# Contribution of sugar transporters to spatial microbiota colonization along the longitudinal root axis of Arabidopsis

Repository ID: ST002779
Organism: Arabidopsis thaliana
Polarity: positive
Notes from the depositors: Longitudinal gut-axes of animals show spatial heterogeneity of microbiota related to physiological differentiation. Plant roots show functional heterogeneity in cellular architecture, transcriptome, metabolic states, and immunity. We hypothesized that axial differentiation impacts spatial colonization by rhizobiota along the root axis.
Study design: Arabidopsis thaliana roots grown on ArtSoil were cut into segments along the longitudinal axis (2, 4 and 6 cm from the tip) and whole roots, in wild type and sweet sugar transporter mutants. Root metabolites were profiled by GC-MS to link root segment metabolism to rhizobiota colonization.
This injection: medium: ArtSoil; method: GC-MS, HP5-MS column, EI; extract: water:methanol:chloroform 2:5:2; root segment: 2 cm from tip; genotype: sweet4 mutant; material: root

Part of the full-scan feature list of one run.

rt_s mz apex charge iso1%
1198 320.1 4.4e4 - -
1198 229.1 4.0e4 - -
1198 257.1 3.7e4 1 24
1198 133.0 3.7e4 1 16
1198 117.0 3.5e4 1 11
1198 231.1 3.4e4 - -
1198 157.1 3.4e4 1 14
1198 143.0 2.5e4 1 17
1198 259.1 2.4e4 1 22
1198 305.1 2.4e4 - -
1198 155.1 2.3e4 - -
1198 321.1 2.0e4 1 26
1198 291.1 1.9e4 - -
1198 437.2 3.3e5 1 39
1198 451.2 1.3e5 1 42
1198 221.1 4.9e4 1 24
1198 355.1 3.7e4 1 37
1198 203.1 2.0e4 - -
1198 345.1 1.9e4 1 36
1198 429.1 2.9e4 1 39
1198 281.0 2.7e4 1 29
1206 239.2 2.3e4 1 20
1235 185.1 4.6e4 1 13
1235 361.2 3.0e4 1 31
1240 204.1 3.1e4 1 25
1240 361.2 2.6e4 1 32
1240 217.1 1.9e4 - -
1244 355.1 3.1e4 1 35
1244 281.0 3.0e4 1 26
1244 221.1 2.9e4 1 26
1244 429.1 2.5e4 1 44
1267 267.2 2.4e4 1 21
1272 267.2 2.6e4 - -
1288 221.1 3.5e4 1 24
1288 355.1 3.7e4 1 31
1288 281.0 3.5e4 1 29
1288 429.1 2.3e4 1 43
1298 217.1 3.4e4 - -
1298 191.1 3.2e4 1 19
1298 204.1 2.3e4 - -
1317 73.1 6.5e4 1 11
1317 324.2 5.1e4 1 31
1317 217.1 4.5e4 - -
1317 361.2 4.5e4 1 35
1320 191.1 5.2e4 1 20
1320 204.1 2.7e5 1 20
1320 217.1 5.3e4 1 25
1329 73.1 5.5e4 - -
1329 217.1 2.5e4 - -
1329 354.2 2.5e4 - -
1329 355.1 4.6e4 1 35
1329 221.1 4.1e4 1 23
1329 281.0 4.1e4 1 31
1329 429.1 2.7e4 1 46
1373 221.1 2.9e4 1 24
1373 355.1 2.8e4 1 35
1373 429.1 2.1e4 1 41
1399 129.0 2.7e4 - -
1399 343.3 2.3e4 1 29
1399 382.4 2.3e4 1 34
1411 83.1 2.6e4 1 12
1411 129.1 2.0e4 - -
1411 255.2 1.9e4 1 25
1422 221.1 2.3e4 1 21
1422 355.1 2.1e4 1 37
1435 129.1 1.4e5 1 18
1435 73.1 5.1e4 - -
1435 121.1 4.7e4 - -
1435 145.1 4.5e4 - -
1435 95.1 4.5e4 - -
1435 119.1 3.8e4 - -
1435 107.1 3.8e4 - -
1435 133.1 3.5e4 - -
1435 161.1 3.4e4 - -
1435 159.1 3.3e4 - -
1435 105.1 3.1e4 - -
1435 135.1 2.8e4 - -
1435 275.3 2.7e4 1 23
1435 160.1 2.7e4 - -
1435 217.1 2.6e4 1 22
1435 149.1 2.5e4 1 16
1435 93.1 2.3e4 - -
1435 85.1 2.3e4 1 9
1435 69.1 2.3e4 - -
1435 120.1 2.3e4 - -
1435 213.1 2.2e4 - -
1435 71.1 2.2e4 1 11
1435 91.1 1.9e4 - -
1435 471.4 1.9e4 1 40
1435 173.1 1.9e4 - -
1436 396.4 1.5e5 1 33
1436 357.4 1.4e5 1 29
1436 486.5 6.3e4 1 39
1436 381.4 6.2e4 1 30
1436 255.2 4.1e4 1 23
1436 356.3 3.8e4 - -
1436 81.1 3.4e4 1 12
1436 109.1 3.1e4 - -
1436 163.1 2.6e4 1 19
1436 143.1 2.4e4 - -
